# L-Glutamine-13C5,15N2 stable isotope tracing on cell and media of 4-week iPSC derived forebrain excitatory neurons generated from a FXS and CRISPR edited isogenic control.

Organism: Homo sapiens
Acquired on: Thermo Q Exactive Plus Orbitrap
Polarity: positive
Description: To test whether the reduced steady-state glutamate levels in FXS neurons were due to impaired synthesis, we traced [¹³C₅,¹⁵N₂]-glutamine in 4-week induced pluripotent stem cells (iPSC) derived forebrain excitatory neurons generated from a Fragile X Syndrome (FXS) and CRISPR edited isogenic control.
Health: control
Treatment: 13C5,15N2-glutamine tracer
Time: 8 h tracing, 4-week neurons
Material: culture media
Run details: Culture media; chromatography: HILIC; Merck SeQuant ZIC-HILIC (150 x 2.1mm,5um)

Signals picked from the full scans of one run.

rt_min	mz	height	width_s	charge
5.05	101.060	7.7e4	13	-
5.05	126.128	5.1e4	10	-
5.07	710.274	3.1e5	21	-
5.07	521.170	3.1e5	9	-
5.07	203.082	2.0e5	21	-
5.07	149.071	1.3e5	169	-
5.07	158.165	1.0e5	78	-
5.07	329.202	5.7e4	9	-
5.07	162.113	4.5e4	26	-
5.09	759.267	4.2e5	11	1
5.09	720.295	3.1e5	11	-
5.09	152.071	1.9e5	24	-
5.09	328.210	1.9e5	14	-
5.09	517.158	1.3e5	14	-
5.09	263.092	9.1e4	14	-
5.09	398.232	5.2e4	13	-
5.12	262.165	5.1e5	27	-
5.12	466.197	3.8e5	16	-
5.12	169.097	2.6e5	17	-
5.12	367.201	1.2e5	11	-
5.12	502.186	9.1e4	9	-
5.12	100.040	8.3e4	69	-
5.12	133.080	6.3e4	134	-
5.14	117.139	6.0e5	14	-
5.14	447.191	1.7e5	16	-
5.14	89.071	1.3e5	11	-
5.14	168.077	1.2e5	27	-
5.14	531.123	1.1e5	9	-
5.14	535.120	1.1e5	13	-
5.14	948.373	9.9e4	6	-
5.17	81.919	7.7e4	11	-
5.19	209.092	5.0e5	19	-
5.19	221.092	2.4e5	19	-
5.19	224.112	2.2e5	52	-
5.19	94.066	1.6e5	26	-
5.19	607.738	1.6e5	7	-
5.19	124.112	1.1e5	45	-
5.21	200.176	4.2e5	11	-
5.21	70.066	3.6e5	10	-
5.21	198.060	9.1e4	13	-
5.24	534.123	1.8e5	13	-
5.24	192.066	1.7e5	16	-
5.24	134.071	1.6e5	33	-
5.26	239.064	3.4e5	27	-
5.26	726.288	2.7e5	34	-
5.26	105.045	2.4e5	18	-
5.26	157.134	1.9e5	46	-
5.26	198.076	1.9e5	24	-
5.26	488.190	1.8e5	16	-
5.26	79.477	1.5e5	13	-
5.26	134.102	1.5e5	11	-
5.26	153.102	1.2e5	23	-
5.26	183.078	9.4e4	21	-
5.28	437.189	4.0e5	30	-
5.28	152.037	3.5e5	11	-
5.28	93.045	2.1e5	24	-
5.28	235.075	1.8e5	20	-
5.28	141.066	1.7e5	115	-
5.28	200.184	1.7e5	16	-
5.28	151.097	1.4e5	11	-
5.28	198.106	1.4e5	14	-
5.28	101.108	1.4e5	20	-
5.28	199.108	1.2e5	175	-
5.31	238.989	5.6e5	30	-
5.31	607.239	3.5e5	17	-
5.33	95.061	5.7e5	299	-
5.35	162.076	1.9e5	16	-
5.35	132.056	1.4e5	30	-
5.38	180.077	6.9e5	30	-
5.38	199.084	5.4e5	27	-
5.38	76.076	4.7e5	23	-
5.38	953.902	2.4e5	24	-
5.38	81.920	1.8e5	38	-
5.40	533.124	2.9e5	40	-
5.40	138.066	1.7e5	20	-
5.43	97.077	7.1e5	88	-
5.43	976.387	6.1e5	37	-
5.43	239.075	5.6e5	27	-
5.45	152.037	6.3e5	16	-
5.45	198.078	4.2e5	30	-
5.45	79.477	2.4e5	16	-
5.45	210.197	2.3e5	192	-
5.45	608.238	2.0e5	33	-
5.45	84.045	1.9e5	190	-
5.47	85.029	4.0e5	10	-
5.47	312.195	3.4e5	26	-
5.47	760.361	3.3e5	20	-
5.47	242.098	3.0e5	17	-
5.47	326.174	2.8e5	33	-
5.47	119.300	2.6e5	21	-
5.47	726.789	2.6e5	26	2
5.47	134.106	2.1e5	33	-
5.47	698.312	1.9e5	27	-
5.50	99.091	6.0e5	23	-
5.50	342.169	5.1e5	46	-
5.50	79.478	2.9e5	8	-
5.50	256.132	2.5e5	23	-
5.50	228.232	1.8e5	14	-
5.54	173.129	5.7e5	40	-
5.54	477.233	5.4e5	13	-
